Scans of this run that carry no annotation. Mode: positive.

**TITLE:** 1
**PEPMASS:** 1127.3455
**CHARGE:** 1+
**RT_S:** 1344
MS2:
509.2919:7.3  877.1474:18.6  904.7667:11.0
964.9652:8.0  1011.3825:23.8  1039.1879:100.0
1067.7032:21.1  1075.0782:27.2  1075.9956:32.7
1108.8113:7.4  1109.8571:47.6

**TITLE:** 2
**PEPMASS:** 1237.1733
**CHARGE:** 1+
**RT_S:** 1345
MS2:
1027.1145:14.6  1099.9392:5.3  1100.9667:62.9
1115.0291:33.8  1131.0112:19.1  1188.2631:16.2
1189.0054:96.9  1202.9362:72.9  1204.2789:9.4
1205.0581:28.0  1220.9641:100.0

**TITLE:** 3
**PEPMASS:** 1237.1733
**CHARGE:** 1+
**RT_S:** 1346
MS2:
1026.1151:10.0  1099.0223:9.1  1100.0137:58.3
1113.2946:6.1  1114.0431:41.6  1130.0586:16.4
1187.1929:7.7  1188.1257:100.0  1201.4637:11.8
1202.1241:47.1  1204.0476:31.5  1219.0903:7.1
1220.0298:74.6

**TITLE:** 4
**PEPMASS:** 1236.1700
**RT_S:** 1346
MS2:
1010.9636:6.8  1025.0411:14.2  1099.0211:56.1
1112.5594:7.8  1113.2245:35.5  1129.1681:17.8
1187.0270:100.0  1200.5532:16.3  1201.1985:36.8
1202.9778:36.0  1219.0469:73.7

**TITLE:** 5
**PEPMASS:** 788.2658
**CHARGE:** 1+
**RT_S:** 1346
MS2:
184.0731:23.4  237.0789:100.0  311.0975:5.2

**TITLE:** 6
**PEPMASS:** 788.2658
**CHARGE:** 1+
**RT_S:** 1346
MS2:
184.0773:9.7  207.1208:7.9  237.0872:100.0
311.0854:13.5  355.0702:9.7  371.1066:10.6
385.0925:6.5  429.0397:4.1  445.1614:7.6
459.0656:6.0  533.1589:4.6

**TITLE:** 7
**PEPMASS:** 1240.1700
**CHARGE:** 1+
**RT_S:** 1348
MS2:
1014.9775:5.2  1029.1727:12.0  1101.0933:4.0
1102.0808:11.8  1103.0912:57.9  1116.3087:11.7
1117.1097:36.8  1133.1289:5.8  1190.4724:29.0
1191.1692:100.0  1205.0250:75.6  1206.3232:13.2
1207.1371:50.1  1222.5426:19.1  1223.1694:65.0

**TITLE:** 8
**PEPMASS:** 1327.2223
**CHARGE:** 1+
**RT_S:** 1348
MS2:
980.0607:4.5  1013.1466:6.3  1027.1536:14.5
1086.9363:9.2  1100.1299:4.7  1101.1619:27.5
1115.1210:30.3  1131.1824:10.4  1174.9940:11.0
1187.1062:7.1  1188.3481:15.1  1189.0753:73.8
1202.9719:20.8  1203.9698:9.4  1205.0446:17.9
1220.3406:18.0  1221.1179:33.3  1221.8270:5.2
1243.1598:11.3  1262.8927:4.6  1265.8430:5.1
1269.4874:8.4  1276.0311:20.6  1277.1008:100.0
1277.8772:7.6  1291.9858:5.8  1293.0427:51.5
1293.9435:6.0  1310.5519:7.8

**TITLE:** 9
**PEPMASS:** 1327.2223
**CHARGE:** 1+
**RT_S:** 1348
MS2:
1012.0488:6.2  1026.1639:5.5  1099.1063:5.2
1100.0989:12.5  1113.0485:4.4  1114.1552:27.1
1130.0463:8.9  1174.1415:8.0  1187.1847:12.2
1188.1781:57.7  1190.2590:4.5  1201.4346:13.9
1202.2916:19.3  1203.3805:4.9  1204.1450:15.2
1219.9956:34.0  1262.0934:16.7  1275.4803:22.2
1276.1764:100.0  1291.8810:55.8

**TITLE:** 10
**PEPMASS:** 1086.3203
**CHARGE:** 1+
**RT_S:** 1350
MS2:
355.1361:5.8  372.0238:4.9  446.4135:4.9
503.2084:5.6  577.0929:4.6  835.7730:7.2
966.1922:8.0  1038.3177:16.4  1052.2643:7.1
1053.2352:6.6  1054.2678:55.7  1069.0477:6.2
1070.1588:100.0

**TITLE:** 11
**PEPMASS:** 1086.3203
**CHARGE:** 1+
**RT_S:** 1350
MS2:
429.2248:5.3  965.1498:17.7  1051.2994:6.0
1053.1593:100.0  1067.4480:6.1  1068.9967:85.6
1069.8895:5.1

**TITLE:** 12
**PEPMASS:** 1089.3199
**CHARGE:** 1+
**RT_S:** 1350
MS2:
252.9985:4.1  254.9049:5.0  745.9340:5.1
968.1492:19.6  1040.4880:14.8  1041.6154:4.5
1054.4540:9.3  1056.1583:100.0  1058.6251:8.4
1072.1810:70.3

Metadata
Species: Homo sapiens
Instrument: LTQ Velos ETD
Method: LC-MS/MS lipidomics, positive mode
Material: cerebrospinal fluid
Clinical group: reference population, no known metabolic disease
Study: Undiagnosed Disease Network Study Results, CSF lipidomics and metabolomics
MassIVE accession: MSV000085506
